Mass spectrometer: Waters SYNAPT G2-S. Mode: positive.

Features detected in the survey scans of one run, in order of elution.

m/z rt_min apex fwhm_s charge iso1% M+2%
373.240 1.47 6.0e2 9 - - -
208.133 1.47 5.9e2 10 - - -
126.022 1.47 5.3e2 11 - - -
134.027 1.47 4.9e2 16 - - -
271.174 1.47 4.7e2 15 - - -
107.085 1.47 4.5e2 13 - - -
179.118 1.47 4.4e2 16 - - -
166.097 1.47 4.3e2 11 - - -
215.140 1.47 4.2e2 11 - - -
200.074 1.48 2.1e3 16 - - -
230.139 1.48 1.4e3 15 - - -
248.126 1.48 1.3e3 7 - - -
123.079 1.48 1.2e3 16 - - -
207.149 1.48 9.5e2 5 - - -
201.160 1.48 9.3e2 7 - - -
283.074 1.48 8.3e2 25 - - -
200.091 1.48 7.9e2 5 - - -
116.107 1.48 6.9e2 4 - - -
271.170 1.48 6.5e2 10 - - -
130.050 1.48 6.1e2 15 - - -
328.051 1.48 5.9e2 12 - - -
219.138 1.48 5.6e2 15 - - -
133.043 1.48 5.6e2 4 - - -
198.112 1.48 5.4e2 12 - - -
248.148 1.48 5.3e2 6 - - -
163.075 1.48 5.3e2 18 - - -
149.060 1.48 5.1e2 13 - - -
147.044 1.48 4.7e2 14 - - -
134.059 1.48 4.6e2 4 - - -
181.122 1.48 4.5e2 18 - - -
686.201 1.48 4.4e2 16 - - -
190.107 1.48 4.4e2 9 - - -
238.094 1.48 4.1e2 7 - - -
122.060 1.50 1.3e3 7 - - -
164.037 1.50 1.2e3 12 - - -
119.035 1.50 8.0e2 9 - - -
240.085 1.50 6.2e2 7 - - -
127.123 1.50 5.3e2 4 - - -
345.188 1.50 5.1e2 7 - - -
243.097 1.50 5.1e2 21 - - -
219.115 1.50 4.9e2 6 - - -
229.154 1.50 4.9e2 8 - - -
210.115 1.50 4.7e2 5 - - -
223.144 1.50 4.7e2 6 - - -
832.238 1.50 4.4e2 6 - - -
226.143 1.52 1.7e3 15 - - -
210.087 1.52 1.4e3 5 - - -
124.024 1.52 1.1e3 41 - - -
163.123 1.52 8.5e2 5 - - -
382.257 1.52 7.8e2 8 - - -
216.101 1.52 7.8e2 7 - - -
162.091 1.52 4.6e2 19 - - -
283.102 1.52 4.4e2 5 - - -
520.339 1.53 6.4e2 6 - - -
459.475 1.53 5.2e2 14 - - -
148.039 1.53 5.1e2 9 - - -
200.106 1.53 5.0e2 7 - - -
106.029 1.53 4.4e2 12 - - -
122.047 1.53 4.2e2 10 - - -
152.107 1.55 2.0e3 19 - - -
210.184 1.57 1.2e3 4 - - -
496.339 1.57 7.5e2 8 - - -
132.102 1.57 4.0e2 4 - - -
519.110 1.59 4.4e2 13 - - -
227.125 1.60 2.2e3 18 1 15 -
196.057 1.60 1.3e3 16 - - -
136.048 1.60 9.5e2 18 - - -
135.092 1.60 6.1e2 7 - - -
482.357 1.62 5.9e2 7 - - -
115.063 1.65 8.8e2 17 - - -
212.034 1.67 7.5e2 7 - - -
154.061 1.67 7.2e2 17 - - -
337.117 1.67 4.3e2 8 - - -
289.046 1.68 8.4e2 14 - - -
177.102 1.70 1.7e3 5 - - -
131.068 1.70 7.9e2 28 - - -
239.108 1.70 4.1e2 16 - - -
175.149 1.72 4.3e2 16 - - -
116.107 1.73 5.4e2 6 - - -
190.107 1.73 5.4e2 4 - - -
104.107 1.75 1.6e3 18 - - -
300.216 1.75 1.1e3 5 - - -
143.082 1.75 5.4e2 8 - - -
218.012 1.77 7.3e2 17 - - -
315.093 1.77 6.7e2 6 - - -
206.046 1.77 6.4e2 12 - - -
222.019 1.77 6.3e2 11 - - -
428.151 1.77 5.3e2 10 - - -
331.072 1.79 6.7e2 5 - - -
391.116 1.80 5.0e2 11 - - -
381.092 1.82 1.3e3 15 - - -
410.180 1.82 1.1e3 8 - - -
397.070 1.82 9.3e2 15 - - -
262.056 1.82 8.2e2 17 - - -
169.133 1.82 8.2e2 9 - - -
184.134 1.82 7.1e2 7 - - -
211.144 1.82 5.4e2 6 - - -
213.123 1.84 1.4e3 9 - - -
371.166 1.84 9.0e2 8 - - -
170.081 1.84 8.1e2 5 - - -
375.140 1.84 6.6e2 8 - - -
280.091 1.84 4.7e2 5 - - -
218.066 1.84 4.7e2 13 - - -
269.080 1.84 4.6e2 26 - - -
180.149 1.85 1.6e3 6 - - -
105.033 1.85 1.3e3 21 - - -
298.201 1.85 1.3e3 8 - - -
261.097 1.85 9.8e2 18 - - -
208.096 1.85 8.5e2 13 - - -
116.049 1.85 6.6e2 13 - - -
229.119 1.85 5.6e2 17 - - -
194.117 1.85 5.2e2 16 - - -
401.151 1.85 5.0e2 7 - - -
464.096 1.85 4.9e2 8 - - -
339.139 1.85 4.8e2 14 - - -
293.113 1.85 4.4e2 7 - - -
154.072 1.87 1.3e3 8 - - -
216.123 1.87 1.3e3 17 - - -
216.103 1.87 1.3e3 6 - - -
167.056 1.87 1.2e3 10 - - -
255.073 1.87 1.2e3 11 - - -
151.075 1.87 1.1e3 7 - - -
141.102 1.87 1.1e3 14 - - -
150.054 1.87 1.1e3 9 - - -
269.074 1.87 1.0e3 7 - - -
310.148 1.87 7.2e2 9 - - -
163.042 1.87 7.2e2 9 - - -
127.071 1.87 7.0e2 10 - - -
248.064 1.87 6.9e2 10 - - -
197.128 1.87 6.7e2 7 - - -
312.131 1.87 6.3e2 9 - - -
126.077 1.87 6.3e2 9 - - -
158.060 1.87 6.1e2 28 - - -
210.112 1.87 6.1e2 18 - - -
310.201 1.87 5.9e2 7 - - -
256.117 1.87 5.8e2 11 - - -
191.106 1.87 5.7e2 13 - - -
161.071 1.87 5.5e2 12 - - -
132.053 1.87 5.3e2 6 - - -
202.047 1.87 5.0e2 9 - - -
423.087 1.87 5.0e2 4 - - -
403.117 1.87 4.6e2 9 - - -
181.072 1.87 4.5e2 11 - - -
264.120 1.87 4.5e2 13 - - -
248.090 1.87 4.2e2 15 - - -
259.078 1.89 2.1e3 10 - - -
266.137 1.89 1.4e3 10 - - -
215.102 1.89 1.4e3 12 - - -
208.071 1.89 1.2e3 10 - - -
209.128 1.89 9.1e2 10 - - -
148.075 1.89 7.6e2 10 - - -
240.122 1.89 7.4e2 14 - - -
448.119 1.89 7.2e2 10 - - -
270.094 1.89 6.8e2 10 - - -
260.185 1.89 6.8e2 14 - - -
407.108 1.89 6.4e2 6 - - -
114.091 1.89 6.2e2 10 - - -
248.128 1.89 5.4e2 12 - - -
218.078 1.89 5.0e2 16 - - -
217.123 1.89 4.8e2 13 - - -
445.112 1.89 4.6e2 24 - - -
209.104 1.89 4.6e2 8 - - -
293.148 1.89 4.4e2 11 - - -
228.158 1.89 4.4e2 5 - - -
243.101 1.89 4.4e2 28 - - -
193.122 1.89 4.2e2 14 - - -
238.105 1.92 2.2e3 10 1 28 -
200.074 1.92 1.9e3 9 1 13 -
164.037 1.92 1.2e3 9 - - -
122.024 1.92 1.1e3 19 - - -
361.123 1.92 1.1e3 11 - - -
270.079 1.92 1.1e3 10 - - -
326.138 1.92 8.1e2 6 - - -
308.147 1.92 7.4e2 7 - - -
121.039 1.92 7.4e2 12 - - -
412.140 1.92 7.3e2 11 - - -
313.070 1.92 7.0e2 17 - - -
272.094 1.92 6.5e2 14 - - -
463.254 1.92 5.9e2 11 - - -
214.107 1.92 5.5e2 12 - - -
382.093 1.92 5.3e2 17 - - -
220.134 1.92 5.2e2 10 - - -
212.127 1.92 4.9e2 13 - - -
221.080 1.92 4.9e2 11 - - -
195.113 1.92 4.9e2 31 - - -
226.179 1.92 4.9e2 13 - - -
209.116 1.92 4.6e2 24 - - -
333.051 1.92 4.5e2 9 - - -
246.079 1.93 2.3e3 11 - - -
242.085 1.93 2.1e3 11 - - -
170.092 1.93 2.0e3 10 - - -
270.169 1.93 2.0e3 14 1 19 -
283.110 1.93 1.9e3 11 1 28 -
319.126 1.93 1.1e3 8 - - -
212.091 1.93 8.6e2 13 - - -
356.243 1.93 8.3e2 9 - - -
130.049 1.93 7.8e2 8 - - -
253.155 1.93 7.6e2 9 - - -
197.092 1.93 7.4e2 16 - - -
328.211 1.93 7.2e2 10 - - -
